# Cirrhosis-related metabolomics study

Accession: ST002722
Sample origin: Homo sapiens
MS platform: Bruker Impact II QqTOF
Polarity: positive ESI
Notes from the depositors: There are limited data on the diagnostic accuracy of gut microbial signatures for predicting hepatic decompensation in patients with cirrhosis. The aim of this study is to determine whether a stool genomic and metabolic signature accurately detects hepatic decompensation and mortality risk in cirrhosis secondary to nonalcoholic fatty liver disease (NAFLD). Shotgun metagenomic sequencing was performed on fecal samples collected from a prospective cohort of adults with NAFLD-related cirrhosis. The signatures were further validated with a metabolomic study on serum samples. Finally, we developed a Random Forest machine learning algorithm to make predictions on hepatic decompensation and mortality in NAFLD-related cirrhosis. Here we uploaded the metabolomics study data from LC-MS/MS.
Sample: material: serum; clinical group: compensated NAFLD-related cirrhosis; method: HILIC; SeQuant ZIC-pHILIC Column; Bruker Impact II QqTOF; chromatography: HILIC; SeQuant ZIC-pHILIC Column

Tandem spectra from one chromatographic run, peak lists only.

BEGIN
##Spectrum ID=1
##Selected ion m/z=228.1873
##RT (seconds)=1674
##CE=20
m/z  INTENSITY %
67.055  45.2
69.070  20.2
81.070  53.5
83.085  37.5
93.069  11.7
95.086  100.0
97.102  26.1
109.102  55.9
175.148  16.2
193.158  18.6
END

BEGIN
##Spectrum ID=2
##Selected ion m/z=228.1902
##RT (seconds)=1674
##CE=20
m/z  INTENSITY %
67.054  29.7
69.069  14.0
81.070  43.9
83.085  40.2
93.069  9.9
95.086  100.0
97.101  19.0
109.101  43.0
175.146  19.2
193.158  12.1
END

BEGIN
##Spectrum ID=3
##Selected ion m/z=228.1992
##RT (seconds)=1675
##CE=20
m/z  INTENSITY %
67.055  46.1
69.070  26.2
81.070  53.4
83.086  32.3
95.085  100.0
97.101  34.1
109.101  54.3
111.081  10.9
175.147  33.5
193.156  17.8
END

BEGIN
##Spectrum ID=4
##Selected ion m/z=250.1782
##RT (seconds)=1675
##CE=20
m/z  INTENSITY %
250.176  100.0
END

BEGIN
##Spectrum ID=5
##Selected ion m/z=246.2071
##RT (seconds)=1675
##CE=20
m/z  INTENSITY %
246.207  100.0
END

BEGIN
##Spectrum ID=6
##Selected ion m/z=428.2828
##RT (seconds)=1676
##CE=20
m/z  INTENSITY %
155.010  37.7
313.272  86.4
314.274  33.3
393.241  100.0
394.246  24.5
END

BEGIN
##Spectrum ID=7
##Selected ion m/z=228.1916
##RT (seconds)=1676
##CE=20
m/z  INTENSITY %
67.054  43.4
69.070  21.7
81.070  37.6
83.085  33.1
95.085  100.0
97.100  24.0
109.101  49.0
175.147  21.1
193.158  13.6
END

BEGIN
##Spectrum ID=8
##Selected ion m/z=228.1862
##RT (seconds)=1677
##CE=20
m/z  INTENSITY %
67.054  39.1
69.070  26.5
81.070  37.0
83.085  25.3
95.085  100.0
97.102  15.8
109.101  53.2
175.146  17.6
END

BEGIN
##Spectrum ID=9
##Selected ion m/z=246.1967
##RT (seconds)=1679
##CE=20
m/z  INTENSITY %
246.206  100.0
END

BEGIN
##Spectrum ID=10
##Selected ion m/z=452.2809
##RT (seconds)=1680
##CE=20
m/z  INTENSITY %
98.983  21.2
155.009  79.0
263.236  32.2
337.273  100.0
338.277  21.8
339.289  41.6
417.241  66.7
418.244  21.0
419.256  68.1
END

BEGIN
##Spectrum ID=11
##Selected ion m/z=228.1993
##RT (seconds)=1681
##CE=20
m/z  INTENSITY %
67.054  47.6
69.070  31.9
81.070  44.0
83.086  30.5
93.070  11.9
95.085  100.0
97.064  11.7
97.101  22.2
109.101  56.2
175.148  32.4
END

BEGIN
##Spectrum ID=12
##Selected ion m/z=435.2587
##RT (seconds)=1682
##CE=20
m/z  INTENSITY %
433.233  100.0
END

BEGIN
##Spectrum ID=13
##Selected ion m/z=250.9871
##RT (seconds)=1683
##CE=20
m/z  INTENSITY %
250.178  100.0
END

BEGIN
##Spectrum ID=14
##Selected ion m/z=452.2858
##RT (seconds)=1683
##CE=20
m/z  INTENSITY %
98.984  30.2
155.009  95.1
263.235  36.8
337.273  100.0
338.278  19.3
339.289  53.8
417.241  60.3
419.255  62.3
END

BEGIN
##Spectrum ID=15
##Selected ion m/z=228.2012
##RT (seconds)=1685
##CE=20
m/z  INTENSITY %
67.054  38.6
69.070  19.4
81.070  32.4
83.086  27.6
93.070  13.7
95.085  100.0
97.101  17.7
109.102  54.5
175.146  18.7
211.169  12.0
END

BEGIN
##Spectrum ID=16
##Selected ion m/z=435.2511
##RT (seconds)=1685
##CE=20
m/z  INTENSITY %
433.236  100.0
END

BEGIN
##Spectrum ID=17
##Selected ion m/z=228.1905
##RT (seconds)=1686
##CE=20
m/z  INTENSITY %
67.054  45.3
69.070  34.4
81.070  49.4
83.086  29.2
95.086  100.0
97.101  38.5
109.101  51.0
133.101  17.6
175.147  29.4
193.158  17.5
END

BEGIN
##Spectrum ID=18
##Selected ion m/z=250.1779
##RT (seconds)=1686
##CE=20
m/z  INTENSITY %
250.179  100.0
END

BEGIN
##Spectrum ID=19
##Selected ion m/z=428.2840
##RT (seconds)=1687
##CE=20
m/z  INTENSITY %
155.008  36.2
313.273  100.0
314.277  14.6
393.241  85.1
394.242  16.8
END

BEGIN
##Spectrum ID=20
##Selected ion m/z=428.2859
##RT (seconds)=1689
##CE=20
m/z  INTENSITY %
155.009  49.8
173.018  12.2
239.235  13.6
313.273  77.4
314.277  32.8
393.240  100.0
394.247  23.6
END

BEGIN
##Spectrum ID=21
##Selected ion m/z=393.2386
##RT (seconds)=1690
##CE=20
m/z  INTENSITY %
155.009  100.0
END

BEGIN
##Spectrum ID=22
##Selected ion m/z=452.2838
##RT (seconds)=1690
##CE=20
m/z  INTENSITY %
155.009  100.0
173.019  26.0
263.233  26.7
337.274  98.0
338.279  32.3
339.289  68.1
417.240  76.4
418.242  29.4
419.253  58.5
END

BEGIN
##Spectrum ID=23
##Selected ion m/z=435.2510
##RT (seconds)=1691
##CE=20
m/z  INTENSITY %
433.230  100.0
END

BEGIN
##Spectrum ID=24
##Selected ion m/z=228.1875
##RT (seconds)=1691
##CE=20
m/z  INTENSITY %
67.054  40.4
69.070  21.6
81.070  40.1
83.085  38.4
93.070  14.1
95.086  100.0
97.101  23.3
109.101  58.5
175.147  34.1
193.159  14.6
END

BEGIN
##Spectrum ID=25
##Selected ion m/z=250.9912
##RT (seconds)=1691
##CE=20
m/z  INTENSITY %
250.175  100.0
END

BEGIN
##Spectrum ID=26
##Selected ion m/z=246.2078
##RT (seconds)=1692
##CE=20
m/z  INTENSITY %
246.206  100.0
END

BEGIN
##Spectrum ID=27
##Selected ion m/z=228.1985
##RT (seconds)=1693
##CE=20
m/z  INTENSITY %
67.054  36.6
69.070  14.6
81.070  37.4
83.085  22.0
93.069  9.6
95.085  100.0
97.100  22.4
109.101  38.5
175.145  18.1
193.159  14.8
END

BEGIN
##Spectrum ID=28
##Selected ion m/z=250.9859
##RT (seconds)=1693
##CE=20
m/z  INTENSITY %
250.179  100.0
END

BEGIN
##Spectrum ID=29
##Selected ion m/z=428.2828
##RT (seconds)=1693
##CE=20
m/z  INTENSITY %
98.984  11.1
155.009  38.5
313.273  100.0
314.278  19.5
393.240  80.0
394.245  21.4
END

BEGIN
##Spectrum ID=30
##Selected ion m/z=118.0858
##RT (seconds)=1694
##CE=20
m/z  INTENSITY %
118.086  100.0
END

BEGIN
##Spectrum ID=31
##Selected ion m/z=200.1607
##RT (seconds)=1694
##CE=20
m/z  INTENSITY %
95.086  100.0
END

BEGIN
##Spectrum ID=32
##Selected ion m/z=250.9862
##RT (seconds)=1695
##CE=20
m/z  INTENSITY %
250.178  100.0
END

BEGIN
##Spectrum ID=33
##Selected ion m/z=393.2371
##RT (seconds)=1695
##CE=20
m/z  INTENSITY %
155.008  100.0
END

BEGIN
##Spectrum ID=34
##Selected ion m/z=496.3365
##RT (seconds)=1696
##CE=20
m/z  INTENSITY %
184.073  61.0
496.343  100.0
END

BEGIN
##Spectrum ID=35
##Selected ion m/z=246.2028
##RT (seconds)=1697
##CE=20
m/z  INTENSITY %
246.207  100.0
END

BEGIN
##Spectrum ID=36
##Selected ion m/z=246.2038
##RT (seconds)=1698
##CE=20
m/z  INTENSITY %
246.204  100.0
END

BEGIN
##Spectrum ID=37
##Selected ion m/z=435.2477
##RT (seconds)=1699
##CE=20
m/z  INTENSITY %
433.230  100.0
END

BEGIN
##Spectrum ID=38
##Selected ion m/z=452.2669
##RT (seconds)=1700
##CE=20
m/z  INTENSITY %
155.009  54.2
263.237  35.1
337.276  100.0
338.281  30.0
339.289  65.4
417.242  56.7
419.260  32.3
END

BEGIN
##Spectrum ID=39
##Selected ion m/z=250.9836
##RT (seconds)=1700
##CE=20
m/z  INTENSITY %
223.975  100.0
END

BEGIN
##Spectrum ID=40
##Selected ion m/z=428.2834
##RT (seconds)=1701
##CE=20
m/z  INTENSITY %
95.085  11.2
98.984  14.1
155.009  52.3
239.236  14.7
313.272  100.0
314.275  18.4
393.241  81.1
394.243  21.3
END

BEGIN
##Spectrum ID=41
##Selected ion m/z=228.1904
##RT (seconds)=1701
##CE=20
m/z  INTENSITY %
67.055  46.5
69.070  25.8
81.069  46.6
83.085  36.4
95.086  100.0
97.101  25.4
109.101  54.9
133.100  14.8
175.147  25.7
END

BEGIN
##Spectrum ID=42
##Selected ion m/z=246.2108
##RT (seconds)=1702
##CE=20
m/z  INTENSITY %
246.205  100.0
END

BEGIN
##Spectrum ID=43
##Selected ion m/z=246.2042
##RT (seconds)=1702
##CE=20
m/z  INTENSITY %
246.206  100.0
END

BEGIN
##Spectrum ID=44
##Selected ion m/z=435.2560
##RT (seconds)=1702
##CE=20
m/z  INTENSITY %
433.240  100.0
END

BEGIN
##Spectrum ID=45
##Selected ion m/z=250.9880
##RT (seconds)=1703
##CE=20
m/z  INTENSITY %
250.180  100.0
END

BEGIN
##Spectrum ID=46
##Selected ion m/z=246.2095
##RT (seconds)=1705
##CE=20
m/z  INTENSITY %
88.076  32.7
246.206  100.0
END

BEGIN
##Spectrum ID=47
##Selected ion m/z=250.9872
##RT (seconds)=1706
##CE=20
m/z  INTENSITY %
250.177  100.0
END

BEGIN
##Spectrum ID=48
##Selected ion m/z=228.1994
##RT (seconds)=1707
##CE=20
m/z  INTENSITY %
67.054  36.0
69.070  19.4
81.069  38.7
83.086  36.0
95.086  100.0
97.101  28.1
109.101  56.7
175.148  25.1
193.159  16.4
END

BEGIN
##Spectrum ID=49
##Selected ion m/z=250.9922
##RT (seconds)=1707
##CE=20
m/z  INTENSITY %
241.987  100.0
END

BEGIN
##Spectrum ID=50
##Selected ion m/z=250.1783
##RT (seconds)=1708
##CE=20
m/z  INTENSITY %
250.177  100.0
END

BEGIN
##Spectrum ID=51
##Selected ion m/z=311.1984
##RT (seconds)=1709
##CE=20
m/z  INTENSITY %
91.055  80.0
311.201  100.0
END

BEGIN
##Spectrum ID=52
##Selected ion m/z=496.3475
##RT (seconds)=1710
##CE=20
m/z  INTENSITY %
184.073  40.7
496.340  100.0
END

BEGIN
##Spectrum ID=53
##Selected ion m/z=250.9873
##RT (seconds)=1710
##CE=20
m/z  INTENSITY %
223.975  100.0
241.987  85.2
END

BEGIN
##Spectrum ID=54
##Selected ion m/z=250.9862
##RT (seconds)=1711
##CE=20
m/z  INTENSITY %
196.965  64.0
223.976  100.0
241.987  75.9
END

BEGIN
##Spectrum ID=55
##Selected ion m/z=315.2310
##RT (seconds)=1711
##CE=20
m/z  INTENSITY %
91.054  41.5
315.232  100.0
END

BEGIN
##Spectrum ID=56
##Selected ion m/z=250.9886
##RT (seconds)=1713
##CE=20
m/z  INTENSITY %
196.963  81.7
223.976  100.0
241.985  92.6
END

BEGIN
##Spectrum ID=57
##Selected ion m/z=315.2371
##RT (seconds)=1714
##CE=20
m/z  INTENSITY %
91.055  100.0
END

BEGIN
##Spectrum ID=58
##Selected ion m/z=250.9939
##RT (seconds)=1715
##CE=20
m/z  INTENSITY %
196.965  69.7
223.974  97.9
241.987  100.0
END

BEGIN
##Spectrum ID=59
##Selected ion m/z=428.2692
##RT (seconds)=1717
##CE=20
m/z  INTENSITY %
155.009  47.3
313.273  100.0
314.277  19.8
393.241  63.4
394.242  21.9
END

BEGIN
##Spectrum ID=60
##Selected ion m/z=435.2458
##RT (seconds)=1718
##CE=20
m/z  INTENSITY %
433.231  100.0
END

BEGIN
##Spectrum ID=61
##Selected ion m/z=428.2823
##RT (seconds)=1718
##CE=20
m/z  INTENSITY %
119.086  13.4
155.010  34.1
313.273  100.0
314.276  15.0
393.241  78.4
394.248  17.4
END

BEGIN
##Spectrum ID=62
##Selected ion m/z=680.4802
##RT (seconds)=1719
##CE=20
m/z  INTENSITY %
663.454  100.0
664.453  57.4
END

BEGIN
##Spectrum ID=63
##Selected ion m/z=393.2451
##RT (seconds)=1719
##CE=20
m/z  INTENSITY %
155.010  100.0
END

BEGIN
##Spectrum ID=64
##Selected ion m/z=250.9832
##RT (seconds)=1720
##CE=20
m/z  INTENSITY %
196.965  56.4
223.975  100.0
241.987  85.7
END

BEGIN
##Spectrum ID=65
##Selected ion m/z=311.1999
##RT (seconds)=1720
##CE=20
m/z  INTENSITY %
91.054  86.2
311.201  100.0
END

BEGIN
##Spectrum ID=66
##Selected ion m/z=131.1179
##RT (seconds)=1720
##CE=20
m/z  INTENSITY %
73.065  100.0
86.096  77.2
END

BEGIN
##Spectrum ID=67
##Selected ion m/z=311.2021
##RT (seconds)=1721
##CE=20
m/z  INTENSITY %
91.053  71.2
311.200  100.0
END

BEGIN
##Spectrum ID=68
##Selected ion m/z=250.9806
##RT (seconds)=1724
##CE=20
m/z  INTENSITY %
196.964  58.1
223.976  100.0
241.987  89.4
END

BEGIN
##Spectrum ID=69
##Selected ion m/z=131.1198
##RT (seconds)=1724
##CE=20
m/z  INTENSITY %
73.065  100.0
END

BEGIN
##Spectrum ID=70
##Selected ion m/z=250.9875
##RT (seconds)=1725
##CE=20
m/z  INTENSITY %
196.964  68.8
223.977  100.0
241.987  97.2
250.986  75.3
END

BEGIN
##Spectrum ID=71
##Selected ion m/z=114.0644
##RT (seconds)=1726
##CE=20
m/z  INTENSITY %
114.065  100.0
END

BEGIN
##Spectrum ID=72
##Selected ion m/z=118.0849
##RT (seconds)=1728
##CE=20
m/z  INTENSITY %
72.081  100.0
END

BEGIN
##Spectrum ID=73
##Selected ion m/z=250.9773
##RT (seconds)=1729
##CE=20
m/z  INTENSITY %
223.975  100.0
241.986  85.5
END

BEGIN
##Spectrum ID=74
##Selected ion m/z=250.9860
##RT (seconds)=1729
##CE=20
m/z  INTENSITY %
196.964  47.7
223.975  100.0
241.986  58.9
END

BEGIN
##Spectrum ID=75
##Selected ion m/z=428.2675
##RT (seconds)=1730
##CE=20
m/z  INTENSITY %
155.009  48.9
313.273  100.0
314.278  30.7
393.240  89.1
394.241  20.7
END

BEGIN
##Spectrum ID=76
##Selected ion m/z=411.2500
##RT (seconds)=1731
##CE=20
m/z  INTENSITY %
313.276  100.0
END

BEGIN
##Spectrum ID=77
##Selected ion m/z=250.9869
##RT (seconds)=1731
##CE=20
m/z  INTENSITY %
196.964  76.1
223.975  86.1
241.988  100.0
250.985  56.4
END

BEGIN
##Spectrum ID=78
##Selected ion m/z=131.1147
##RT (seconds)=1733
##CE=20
m/z  INTENSITY %
73.064  100.0
END

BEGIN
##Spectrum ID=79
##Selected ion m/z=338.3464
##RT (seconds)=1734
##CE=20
m/z  INTENSITY %
338.341  100.0
END

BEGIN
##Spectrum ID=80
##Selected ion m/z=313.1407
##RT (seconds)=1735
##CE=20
m/z  INTENSITY %
91.054  100.0
END

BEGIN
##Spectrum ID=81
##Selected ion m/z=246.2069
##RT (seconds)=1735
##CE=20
m/z  INTENSITY %
246.205  100.0
END

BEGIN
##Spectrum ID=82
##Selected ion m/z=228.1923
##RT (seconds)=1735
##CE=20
m/z  INTENSITY %
81.069  56.2
83.085  50.7
95.085  100.0
109.101  57.5
END

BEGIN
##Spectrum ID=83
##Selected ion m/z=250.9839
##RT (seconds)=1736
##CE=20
m/z  INTENSITY %
196.964  59.6
223.977  100.0
241.988  74.3
250.987  74.3
END

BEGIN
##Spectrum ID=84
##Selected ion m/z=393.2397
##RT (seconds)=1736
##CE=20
m/z  INTENSITY %
155.009  100.0
END

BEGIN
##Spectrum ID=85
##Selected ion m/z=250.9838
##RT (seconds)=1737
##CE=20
m/z  INTENSITY %
196.964  61.1
223.976  100.0
241.986  94.2
250.986  60.9
END

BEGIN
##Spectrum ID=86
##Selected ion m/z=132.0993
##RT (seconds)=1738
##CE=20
m/z  INTENSITY %
73.065  100.0
86.096  42.6
END

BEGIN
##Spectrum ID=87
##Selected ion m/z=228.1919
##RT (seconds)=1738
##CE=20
m/z  INTENSITY %
83.086  47.0
95.085  100.0
109.101  58.7
END

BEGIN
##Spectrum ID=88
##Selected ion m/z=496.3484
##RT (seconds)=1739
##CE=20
m/z  INTENSITY %
104.107  70.8
184.072  100.0
END

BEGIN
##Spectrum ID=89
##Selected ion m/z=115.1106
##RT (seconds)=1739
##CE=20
m/z  INTENSITY %
70.065  100.0
END

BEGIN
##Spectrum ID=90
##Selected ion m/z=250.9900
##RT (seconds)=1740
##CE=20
m/z  INTENSITY %
196.965  63.3
223.975  100.0
241.986  87.0
250.986  56.8
END

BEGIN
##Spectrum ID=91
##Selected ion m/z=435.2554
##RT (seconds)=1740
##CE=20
m/z  INTENSITY %
433.232  100.0
END

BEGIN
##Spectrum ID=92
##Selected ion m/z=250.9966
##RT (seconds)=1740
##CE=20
m/z  INTENSITY %
136.060  45.4
196.964  42.7
223.974  75.0
241.987  100.0
END

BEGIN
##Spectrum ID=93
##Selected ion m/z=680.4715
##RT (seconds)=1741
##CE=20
m/z  INTENSITY %
433.229  22.3
607.392  30.0
663.452  100.0
664.457  55.2
END

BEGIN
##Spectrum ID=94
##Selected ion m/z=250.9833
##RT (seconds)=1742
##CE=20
m/z  INTENSITY %
223.976  100.0
241.986  99.6
250.987  79.2
END

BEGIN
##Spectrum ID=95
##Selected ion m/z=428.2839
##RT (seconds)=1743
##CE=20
m/z  INTENSITY %
98.984  18.0
119.085  20.3
155.009  48.0
313.274  60.9
314.276  23.7
393.241  100.0
394.247  25.7
415.210  18.3
END

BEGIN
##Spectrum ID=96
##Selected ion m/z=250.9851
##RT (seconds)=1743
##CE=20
m/z  INTENSITY %
196.964  65.1
223.976  85.1
241.987  100.0
250.988  49.4
END

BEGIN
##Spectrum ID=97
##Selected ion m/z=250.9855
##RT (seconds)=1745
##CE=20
m/z  INTENSITY %
196.965  37.4
223.975  100.0
241.987  69.1
250.986  36.7
END

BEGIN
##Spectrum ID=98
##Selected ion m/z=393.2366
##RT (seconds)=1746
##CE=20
m/z  INTENSITY %
149.022  100.0
END

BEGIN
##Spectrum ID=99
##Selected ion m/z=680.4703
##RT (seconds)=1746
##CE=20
m/z  INTENSITY %
663.454  100.0
664.457  58.9
END

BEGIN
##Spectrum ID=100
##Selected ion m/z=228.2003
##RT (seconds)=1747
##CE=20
m/z  INTENSITY %
81.071  74.6
95.086  100.0
109.101  62.0
END
